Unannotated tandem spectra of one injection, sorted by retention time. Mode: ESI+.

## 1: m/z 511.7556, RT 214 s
- TOP: 500.2448
- HIGH: 500.7476
- MID: 491.2383; 501.2484; 280.0604; 107.0850; 279.0327; 362.1831; 463.2845; 501.7428; 502.2536; 215.1395; 491.4987; 481.0847

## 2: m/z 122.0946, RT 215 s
- TOP: 105.0681
- HIGH: 122.0958
- MID: 106.0285; 106.0628

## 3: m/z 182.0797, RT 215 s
- TOP: 182.0827
- MID: 113.9589; 154.1343; 153.1368; 155.1166; 160.0591; 165.0536; 156.0595; 159.0419; 160.0311; 165.0990; 84.0811; 98.9832; 127.0162

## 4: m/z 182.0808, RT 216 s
- TOP: 182.0822
- MID: 165.1051; 153.1355; 167.0331; 136.1011; 140.0696; 158.1097; 159.9652; 160.0469; 139.0641; 88.9902; 128.0004; 155.1125; 176.0529

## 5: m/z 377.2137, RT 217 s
- TOP: 148.0714; 242.0786
- HIGH: 162.0869; 94.0273; 167.1167; 364.6565; 229.1501; 287.1493; 166.0832; 220.0704; 332.1308; 365.1545; 125.0717
- MID: 315.1394

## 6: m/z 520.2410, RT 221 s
- TOP: 520.2444
- HIGH: 463.7016
- MID: 464.2064; 464.7034; 136.0744; 249.1621; 229.1525
- LOW: 86.0944; 183.1557; 205.0883; 231.0690; 265.1026; 293.0963; 289.1098

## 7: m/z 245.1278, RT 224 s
- TOP: 245.1299; 120.0790
- MID: 217.1366; 151.1452; 181.0987; 103.0508; 214.0966; 218.1326; 243.1153; 144.0783; 214.0538; 154.0316; 172.1150; 223.0383

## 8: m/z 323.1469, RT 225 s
- TOP: 323.1464
- MID: 280.1860; 209.1192; 251.1208
- LOW: 89.0208; 244.7400; 187.1101; 197.0711; 97.0603; 306.1780; 236.1198; 115.0668; 162.0966; 173.1301

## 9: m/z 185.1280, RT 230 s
- TOP: 185.1297; 140.1071
- HIGH: 180.0192; 152.0642; 83.0886; 183.1578; 86.0959; 167.1047; 170.0705; 157.1342; 114.0929; 148.9592; 144.0607; 167.0232

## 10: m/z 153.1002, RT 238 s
- TOP: 153.1006
- HIGH: 135.0922; 123.0882
- MID: 122.0784; 148.0334; 109.0800; 116.0291; 80.0470; 110.9146; 138.0744; 142.0332; 99.0433; 110.0551; 94.0357

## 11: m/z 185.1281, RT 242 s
- TOP: 185.1302
- MID: 143.9556; 114.0898; 152.0648; 157.1332; 175.0837; 173.0824; 120.0560; 149.1386; 171.0259; 179.9839; 113.0199; 167.0305; 102.0704

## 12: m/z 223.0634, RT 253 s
- TOP: 223.0639; 207.0280
- HIGH: 190.9986; 209.0103; 208.0381; 197.1202
- MID: 195.0343; 147.0643; 189.0194; 172.0417; 200.1565; 196.0226; 197.0117; 119.9583

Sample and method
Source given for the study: Escherichia coli
Instrument: maXis 4G
Preparation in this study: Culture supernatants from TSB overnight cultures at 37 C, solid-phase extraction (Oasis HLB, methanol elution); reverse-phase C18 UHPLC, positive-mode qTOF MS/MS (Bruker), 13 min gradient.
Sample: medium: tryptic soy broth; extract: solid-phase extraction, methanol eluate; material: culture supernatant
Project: AMG Bloom Attack
Keywords: bacteria, cultures, bloom
MassIVE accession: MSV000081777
